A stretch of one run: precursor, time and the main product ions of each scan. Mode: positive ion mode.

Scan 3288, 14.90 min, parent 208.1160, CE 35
<peak_mz>133.0693 134.1507 138.1435 145.0800 146.1477 152.0829 162.0741 167.0406 176.1602 177.8911 180.1030 184.8438 187.1587 190.1395 191.0535 192.0621 193.0731 194.0579</peak_mz>
<intensity>148 242 999 172 177 859 360 689 120 107 538 323 332 496 185 665 240 187</intensity>

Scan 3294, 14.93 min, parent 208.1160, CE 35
<peak_mz>89.0792 90.0206 133.1570 134.1412 138.1388 149.0944 151.1965 152.1695 162.0699 167.0525 179.8537 185.0258 186.8973 190.1404 191.9824 193.1017 194.0806 196.1345</peak_mz>
<intensity>158 133 166 473 999 140 419 705 342 792 784 331 194 725 898 218 218 204</intensity>

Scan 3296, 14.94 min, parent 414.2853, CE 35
<peak_mz>120.1182 166.1917 173.1272 249.0741 252.0188 263.0970 285.0890 311.9825 326.1591 327.1664 339.7458 345.9957 367.7395 368.6668 372.8887 396.0105 399.0128 405.4467</peak_mz>
<intensity>49 314 131 999 45 43 422 50 57 119 44 482 307 43 99 270 75 110</intensity>

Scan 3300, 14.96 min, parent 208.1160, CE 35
<peak_mz>89.1049 90.0841 138.1058 149.0453 152.1862 162.0314 163.9925 165.9507 166.9982 172.0208 178.2142 180.0103 187.0271 190.1835 191.1684 192.1363 193.0011 194.0770</peak_mz>
<intensity>109 107 881 68 403 237 48 76 750 77 52 452 410 395 61 999 224 220</intensity>

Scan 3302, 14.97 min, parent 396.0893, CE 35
<peak_mz>130.0777 160.0369 177.0817 217.1056 249.1334 266.9883 306.1408 321.0073 378.0974</peak_mz>
<intensity>12 29 218 176 330 295 999 25 20</intensity>

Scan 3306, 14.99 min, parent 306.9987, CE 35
<peak_mz>243.1068 260.0825 261.0787 262.9487 265.8778 278.7965 279.9827 283.0897 283.7754 288.1733 289.0128 289.8777</peak_mz>
<intensity>21 11 68 18 999 29 12 22 41 15 38 13</intensity>

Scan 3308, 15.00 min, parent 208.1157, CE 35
<peak_mz>134.1413 138.1825 148.8840 152.1597 162.0278 164.1577 166.1336 167.0296 178.0601 179.9069 184.9604 187.2137 190.1886 191.0059 192.1039 193.0075 194.0527 196.0737</peak_mz>
<intensity>104 689 93 278 79 68 88 521 90 452 209 180 351 82 999 231 127 85</intensity>

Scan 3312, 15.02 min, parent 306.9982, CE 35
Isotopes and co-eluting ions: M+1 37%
<peak_mz>130.1616 177.0871 261.0022 263.0038 265.9447 278.9410 280.0586 283.1464 283.8210 288.1838 289.0364 290.9751</peak_mz>
<intensity>60 10 51 22 999 17 17 29 38 33 45 11</intensity>

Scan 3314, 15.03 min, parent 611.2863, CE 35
<peak_mz>195.1767 196.2084 236.2579 237.2662 365.2335 366.1913 368.2292 369.3037 397.2470 398.2582 399.2353 436.2793 437.1889 448.1783 449.2280 450.2056 578.2226 579.3061</peak_mz>
<intensity>128 65 60 53 59 115 58 88 462 999 186 67 113 416 971 182 286 85</intensity>

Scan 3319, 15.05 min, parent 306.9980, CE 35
<peak_mz>130.0717 177.0360 260.2347 261.0788 263.0072 265.9059 278.8998 282.7693 288.0698 289.0182</peak_mz>
<intensity>36 16 13 41 13 999 14 12 19 28</intensity>

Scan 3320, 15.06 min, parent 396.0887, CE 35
<peak_mz>130.1384 160.0508 164.0352 177.1458 217.0770 249.1558 267.0402 306.0298 321.1119 377.9606</peak_mz>
<intensity>14 37 11 246 300 316 179 999 18 27</intensity>

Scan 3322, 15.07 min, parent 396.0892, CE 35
<peak_mz>160.1081 177.0692 217.0650 249.0301 266.2822 267.1331 306.1389 321.0054 378.0818</peak_mz>
<intensity>26 216 311 307 13 124 999 11 30</intensity>

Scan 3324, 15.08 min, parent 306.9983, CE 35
<peak_mz>261.2540 265.8361 289.1391</peak_mz>
<intensity>17 999 16</intensity>

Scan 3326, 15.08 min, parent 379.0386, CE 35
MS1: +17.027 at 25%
<peak_mz>309.9874 310.9721 332.8969</peak_mz>
<intensity>310 999 22</intensity>

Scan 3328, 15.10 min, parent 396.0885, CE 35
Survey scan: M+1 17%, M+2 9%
<peak_mz>130.1346 160.0021 164.0605 177.1220 217.1828 249.0517 266.9844 306.0491 378.1343</peak_mz>
<intensity>16 34 12 246 376 334 139 999 25</intensity>

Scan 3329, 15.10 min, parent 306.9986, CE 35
<peak_mz>130.1185 177.1122 260.0812 261.0399 262.8959 265.8767 278.9012 283.0013 283.7356 288.0548 289.0539 291.0223 297.9325 298.6983</peak_mz>
<intensity>61 16 16 60 21 999 34 40 56 38 49 11 16 50</intensity>

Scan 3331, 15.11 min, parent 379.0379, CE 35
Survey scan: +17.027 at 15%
<peak_mz>309.9953 311.0052 333.0329</peak_mz>
<intensity>292 999 27</intensity>

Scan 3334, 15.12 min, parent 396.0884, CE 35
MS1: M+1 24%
<peak_mz>130.0672 160.0701 164.0991 177.0103 217.1494 249.0135 267.0127 303.0969 306.0678 378.1241</peak_mz>
<intensity>12 35 10 241 398 377 135 12 999 36</intensity>

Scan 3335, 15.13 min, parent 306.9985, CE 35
<peak_mz>130.1708 260.2137 261.1017 265.9383 282.9842 288.1379 289.1146 298.0127 298.7915</peak_mz>
<intensity>26 11 32 999 26 12 21 16 11</intensity>

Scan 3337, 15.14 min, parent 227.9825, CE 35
<peak_mz>109.1272 122.1520 144.0605 156.0976 159.1291 168.0292 168.9742 172.2001 180.1318 182.0623 186.9603 198.1346 200.2560 204.8333 208.0686 209.2191 210.1894 212.2191</peak_mz>
<intensity>75 89 85 474 32 78 46 64 78 201 999 51 73 89 91 138 302 39</intensity>

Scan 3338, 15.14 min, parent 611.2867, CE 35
<peak_mz>195.1760 196.1339 236.1379 237.2719 365.1805 366.2573 368.2377 369.1769 397.2444 398.2916 399.2388 436.2675 437.1969 448.2331 449.2343 450.2209 578.2570 579.2715</peak_mz>
<intensity>120 71 61 49 66 125 51 112 476 985 221 113 135 438 999 248 343 88</intensity>

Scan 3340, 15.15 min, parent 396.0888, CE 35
<peak_mz>130.1295 160.0317 164.0334 177.0520 217.1161 249.0569 267.1317 306.0499 321.0899 378.0168</peak_mz>
<intensity>13 27 11 223 414 376 119 999 14 33</intensity>

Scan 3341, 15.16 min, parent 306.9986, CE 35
<peak_mz>130.1466 242.7593 261.1130 263.1027 265.8570 283.1456 283.8965 288.0432 289.1851 298.6883</peak_mz>
<intensity>27 17 40 16 999 43 37 18 32 34</intensity>

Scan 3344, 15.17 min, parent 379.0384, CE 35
<peak_mz>309.9729 310.9516 333.0053</peak_mz>
<intensity>353 999 30</intensity>

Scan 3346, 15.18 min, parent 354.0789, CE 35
<peak_mz>122.0266 130.1635 177.1151 208.0356 225.0120 261.0386 279.0839 336.1124</peak_mz>
<intensity>10 32 73 110 999 12 85 23</intensity>

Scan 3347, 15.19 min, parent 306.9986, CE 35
<peak_mz>130.1394 177.1187 244.1370 249.1746 258.7970 261.0561 261.9413 262.9279 265.9491 269.7118 276.9538 278.8209 279.9578 282.7377 283.7170 289.1352</peak_mz>
<intensity>74 24 16 11 11 44 13 42 999 21 18 37 29 14 44 47</intensity>

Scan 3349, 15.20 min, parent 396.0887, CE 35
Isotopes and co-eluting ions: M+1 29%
<peak_mz>159.9748 177.1194 217.1070 249.0536 267.0670 306.0562 377.9543</peak_mz>
<intensity>24 247 314 338 117 999 31</intensity>

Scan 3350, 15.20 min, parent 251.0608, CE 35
<peak_mz>88.0881 105.1336 120.0925 122.0145 130.1561 145.0501 154.0789 162.1470 173.9567 179.1339 188.1245 193.9994 204.9816 211.0681 219.0880 228.1125 233.1226 234.9901</peak_mz>
<intensity>49 118 45 484 24 104 380 737 32 42 31 999 29 46 95 69 71 336</intensity>

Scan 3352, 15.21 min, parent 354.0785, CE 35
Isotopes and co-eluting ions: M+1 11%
<peak_mz>122.0843 177.0756 207.9248 225.0423 261.0117 279.0364 336.0318 337.1505</peak_mz>
<intensity>11 86 115 999 11 114 23 11</intensity>

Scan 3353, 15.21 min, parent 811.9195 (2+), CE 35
<peak_mz>666.2334 679.8088 680.4960 722.8111 723.5615 728.1379 736.8573 737.5339 788.4247 789.1941 793.7066 802.2042 1065.5745 1066.5745 1164.6575 1165.5823 1166.5343 1222.5980</peak_mz>
<intensity>150 76 509 98 55 59 999 308 189 89 95 79 49 74 79 175 63 84</intensity>

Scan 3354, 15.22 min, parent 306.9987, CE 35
<peak_mz>130.0844 177.0423 242.8265 260.0534 261.0201 262.9750 265.9290 271.1028 276.0469 278.9323 279.9655 282.9062 289.1106 292.1514 297.8554 298.6941</peak_mz>
<intensity>50 11 23 16 47 14 999 11 19 12 12 23 22 12 12 52</intensity>

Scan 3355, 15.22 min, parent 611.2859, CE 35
<peak_mz>195.1503 196.2004 236.2236 365.2378 366.1946 368.2493 369.2233 397.2573 398.2903 399.2754 436.1922 437.1514 448.2186 449.2161 450.3218 578.2183 579.2591 593.2737</peak_mz>
<intensity>133 64 55 51 109 58 90 378 999 141 72 132 390 964 197 349 79 41</intensity>

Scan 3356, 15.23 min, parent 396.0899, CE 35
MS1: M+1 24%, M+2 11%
<peak_mz>130.1181 160.1449 177.1173 217.0975 249.0739 266.9821 306.0437 321.1602 378.1387</peak_mz>
<intensity>15 31 228 422 356 106 999 11 37</intensity>

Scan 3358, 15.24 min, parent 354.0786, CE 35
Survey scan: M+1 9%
<peak_mz>122.0663 130.1395 177.1599 208.0262 225.0894 279.1029 336.0215</peak_mz>
<intensity>10 36 74 126 999 97 20</intensity>

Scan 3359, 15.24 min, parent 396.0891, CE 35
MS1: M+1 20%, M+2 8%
<peak_mz>130.1463 160.1023 176.9957 217.0963 249.0302 267.0267 306.0798 378.0369</peak_mz>
<intensity>26 36 210 505 475 120 999 53</intensity>

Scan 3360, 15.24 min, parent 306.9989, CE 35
<peak_mz>130.0670 177.1239 242.8416 244.0557 260.2754 261.1689 262.8892 263.8202 265.8811 272.8892 276.3172 279.0485 280.0129 288.3568 289.0776</peak_mz>
<intensity>53 11 16 13 12 62 29 12 999 13 13 22 18 17 36</intensity>

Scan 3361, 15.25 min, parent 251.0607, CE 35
<peak_mz>89.0289 104.9916 116.0784 117.1507 120.1070 122.0303 130.1242 145.0267 153.9993 162.1140 176.2084 179.1401 193.9935 211.1609 219.1457 228.0664 233.1741 234.9631</peak_mz>
<intensity>26 83 50 32 42 371 26 112 348 571 34 50 999 53 93 72 47 258</intensity>

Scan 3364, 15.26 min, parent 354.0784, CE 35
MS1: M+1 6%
<peak_mz>177.0353 207.9938 225.0394 260.9960 279.0633 336.0385</peak_mz>
<intensity>71 110 999 11 100 25</intensity>

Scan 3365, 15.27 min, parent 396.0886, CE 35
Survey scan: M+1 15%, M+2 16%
<peak_mz>130.0976 160.1201 164.1421 177.0183 217.0657 249.0168 267.0180 303.2595 306.0870 320.9300 378.0253</peak_mz>
<intensity>27 29 13 250 719 720 106 11 999 14 76</intensity>

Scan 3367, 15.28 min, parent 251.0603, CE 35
<peak_mz>105.0548 116.1098 120.0804 122.0798 129.9809 145.0468 153.9688 162.0444 175.1439 177.1304 188.1989 194.0256 210.1372 211.1420 219.1705 228.2486 233.1568 234.9974</peak_mz>
<intensity>71 42 44 286 49 79 315 503 33 32 25 999 34 26 80 29 72 278</intensity>

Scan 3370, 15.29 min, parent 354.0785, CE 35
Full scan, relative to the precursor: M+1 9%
<peak_mz>130.0843 177.1088 208.0128 225.0591 279.0939 336.0560</peak_mz>
<intensity>33 61 109 999 107 19</intensity>

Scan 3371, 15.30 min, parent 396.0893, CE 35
<peak_mz>130.1331 160.0371 162.1659 164.1790 177.1373 217.0951 249.0160 267.0439 274.2302 303.0524 306.0686 320.9726 333.0697 378.0694</peak_mz>
<intensity>51 32 12 30 207 999 996 146 14 24 881 15 11 100</intensity>

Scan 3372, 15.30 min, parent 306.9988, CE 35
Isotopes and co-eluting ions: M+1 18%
<peak_mz>130.0871 261.0372 262.9921 265.8854 276.1660 278.7775 282.9171 288.1754 288.9779 298.7475</peak_mz>
<intensity>27 41 11 999 10 19 25 15 20 23</intensity>

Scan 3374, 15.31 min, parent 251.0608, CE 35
<peak_mz>105.0292 117.1440 120.0123 122.0837 144.9633 154.1043 162.0601 175.0419 177.0050 179.1278 194.0151 205.0907 210.1494 211.1097 219.2119 228.0233 233.0495 234.8643</peak_mz>
<intensity>133 32 68 291 98 343 586 42 30 49 999 29 35 35 97 49 71 372</intensity>

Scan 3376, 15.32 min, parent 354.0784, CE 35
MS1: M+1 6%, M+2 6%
<peak_mz>130.1191 177.0807 208.0320 225.0280 279.0552 336.0991</peak_mz>
<intensity>36 85 109 999 111 18</intensity>

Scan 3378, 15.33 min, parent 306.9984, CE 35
<peak_mz>261.0829 265.8506 282.8344 289.0817</peak_mz>
<intensity>21 999 11 17</intensity>

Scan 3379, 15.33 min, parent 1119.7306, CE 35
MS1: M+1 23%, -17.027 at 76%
<peak_mz>676.0560 854.7489 922.6989 960.2068 1098.2122</peak_mz>
<intensity>655 645 377 622 999</intensity>

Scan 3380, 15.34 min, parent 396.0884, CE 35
<peak_mz>130.1107 159.9765 162.1465 164.0909 177.1139 191.9995 217.0965 249.0471 266.1511 267.1321 303.0156 306.0569 321.0484 350.1696 351.9302 378.1308 380.6833 386.0264</peak_mz>
<intensity>52 31 21 30 182 17 986 999 21 104 23 784 28 18 13 109 20 16</intensity>

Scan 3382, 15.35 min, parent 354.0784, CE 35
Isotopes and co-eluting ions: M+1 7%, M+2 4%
<peak_mz>130.1261 177.0869 207.9146 224.9983 261.1345 279.1317 336.0645 337.0450</peak_mz>
<intensity>30 79 111 999 12 106 27 11</intensity>

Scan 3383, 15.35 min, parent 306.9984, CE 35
<peak_mz>130.1558 260.0780 261.0557 265.9080 275.7049 288.2106 289.0560</peak_mz>
<intensity>31 17 42 999 24 13 32</intensity>

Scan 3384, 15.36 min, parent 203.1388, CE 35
<peak_mz>74.1178 157.1919 186.0772</peak_mz>
<intensity>257 86 999</intensity>

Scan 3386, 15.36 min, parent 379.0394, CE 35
<peak_mz>309.9211 310.9381 332.9300</peak_mz>
<intensity>300 999 12</intensity>

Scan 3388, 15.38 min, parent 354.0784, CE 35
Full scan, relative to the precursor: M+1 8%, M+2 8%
<peak_mz>130.1170 177.1183 207.9126 224.9876 279.0387 336.0464</peak_mz>
<intensity>29 73 126 999 96 16</intensity>

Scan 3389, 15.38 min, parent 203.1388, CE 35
<peak_mz>74.1020 157.1755 186.1581</peak_mz>
<intensity>252 83 999</intensity>

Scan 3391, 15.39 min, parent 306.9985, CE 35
<peak_mz>130.1311 260.2988 261.1460 265.9433 279.0200 280.0879 282.9230 288.1849 289.1501</peak_mz>
<intensity>42 15 46 999 15 20 15 28 50</intensity>

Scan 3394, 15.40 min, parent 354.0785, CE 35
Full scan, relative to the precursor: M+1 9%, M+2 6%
<peak_mz>177.0898 207.9173 225.0151 261.1170 279.0735 336.0805</peak_mz>
<intensity>66 114 999 16 112 19</intensity>

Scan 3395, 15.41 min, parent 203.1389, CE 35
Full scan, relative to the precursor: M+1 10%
<peak_mz>74.2015 157.2286 186.1281</peak_mz>
<intensity>231 82 999</intensity>

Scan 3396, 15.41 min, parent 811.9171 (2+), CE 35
<peak_mz>665.9997 666.6066 680.2500 681.0359 722.8615 723.6024 728.1014 737.0040 788.5439 793.3714 794.0554 802.2348 1065.4910 1066.5081 1164.5247 1165.5416 1166.5542 1222.6096</peak_mz>
<intensity>41 90 327 145 92 37 48 999 173 28 61 68 26 54 56 131 55 51</intensity>

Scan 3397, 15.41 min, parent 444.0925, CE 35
<peak_mz>211.1501 231.2034 251.0612 306.1522 314.9630 369.0607 370.1757 380.0395 426.0511</peak_mz>
<intensity>30 13 749 12 999 82 15 853 36</intensity>

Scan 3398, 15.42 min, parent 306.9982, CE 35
<peak_mz>130.1511 219.1294 242.7740 258.9179 261.0366 262.8643 264.0796 265.9600 278.9764 279.9209 284.2040 286.3511 288.1346 289.0809 290.9413 296.8329</peak_mz>
<intensity>84 12 27 13 66 53 19 999 48 40 11 13 35 103 12 18</intensity>

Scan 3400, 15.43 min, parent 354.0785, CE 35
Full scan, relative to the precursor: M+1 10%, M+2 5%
<peak_mz>122.1090 130.1543 177.1070 207.9870 225.0327 279.0150 336.0939</peak_mz>
<intensity>13 30 69 112 999 104 20</intensity>

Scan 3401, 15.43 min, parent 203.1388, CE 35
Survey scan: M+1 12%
<peak_mz>74.1805 157.1632 186.1247</peak_mz>
<intensity>262 76 999</intensity>

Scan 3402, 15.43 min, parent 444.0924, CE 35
<peak_mz>211.1277 231.1311 251.0466 314.9312 368.9933 380.0898 426.0992</peak_mz>
<intensity>27 10 640 999 84 721 41</intensity>

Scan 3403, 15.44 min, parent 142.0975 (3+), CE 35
<peak_mz>98.1036 113.9749 121.3227</peak_mz>
<intensity>999 69 23</intensity>

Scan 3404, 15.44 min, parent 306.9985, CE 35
<peak_mz>130.1340 217.1044 242.7349 244.0169 258.9788 260.3052 261.1047 262.1442 262.8747 264.1816 265.9168 271.2194 275.7110 276.9970 279.0134 280.0053 288.2605 289.2354</peak_mz>
<intensity>69 10 20 15 15 15 78 13 38 13 999 10 54 17 43 22 42 59</intensity>

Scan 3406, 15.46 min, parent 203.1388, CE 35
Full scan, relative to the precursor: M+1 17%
<peak_mz>74.1099 157.0640 186.1144</peak_mz>
<intensity>272 85 999</intensity>

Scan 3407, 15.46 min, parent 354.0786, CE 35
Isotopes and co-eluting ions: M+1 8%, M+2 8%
<peak_mz>130.1487 177.1416 207.9501 225.0093 261.0463 279.0345 336.0243</peak_mz>
<intensity>31 67 130 999 12 101 18</intensity>

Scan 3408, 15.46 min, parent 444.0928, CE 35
<peak_mz>211.0352 251.0935 304.9505 314.9190 369.0069 380.0290 403.0361 426.1026</peak_mz>
<intensity>24 656 10 999 85 636 14 44</intensity>

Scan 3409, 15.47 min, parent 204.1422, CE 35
<peak_mz>74.1214 75.1328 158.2128 163.0881 187.0588</peak_mz>
<intensity>134 116 68 75 999</intensity>

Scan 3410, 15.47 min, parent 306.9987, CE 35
<peak_mz>130.1238 260.0936 260.9711 262.7936 265.3306 265.9790 275.8513 278.9509 279.9069 288.2346 289.0779</peak_mz>
<intensity>41 30 56 18 88 999 40 18 13 28 49</intensity>

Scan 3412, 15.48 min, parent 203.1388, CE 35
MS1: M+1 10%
<peak_mz>74.1160 157.2013 186.0971</peak_mz>
<intensity>273 103 999</intensity>

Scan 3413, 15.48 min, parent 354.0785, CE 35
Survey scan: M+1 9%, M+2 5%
<peak_mz>130.1473 177.1212 208.0297 225.0232 279.0793 336.0901</peak_mz>
<intensity>36 73 120 999 109 19</intensity>

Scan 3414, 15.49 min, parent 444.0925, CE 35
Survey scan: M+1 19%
<peak_mz>211.0553 251.1310 314.9670 369.0712 380.0711 402.9162 426.0692</peak_mz>
<intensity>19 599 999 86 598 15 42</intensity>

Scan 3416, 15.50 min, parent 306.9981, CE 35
<peak_mz>130.1605 260.1810 261.0281 265.8854 288.1031 289.1069</peak_mz>
<intensity>26 13 29 999 20 28</intensity>

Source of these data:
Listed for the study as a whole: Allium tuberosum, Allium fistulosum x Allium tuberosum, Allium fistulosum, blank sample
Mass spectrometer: LTQ-FT (Thermo Fisher Scientific)
This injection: organism: Allium fistulosum; cultivar: Nissatonegi; tissue: leaf
Title: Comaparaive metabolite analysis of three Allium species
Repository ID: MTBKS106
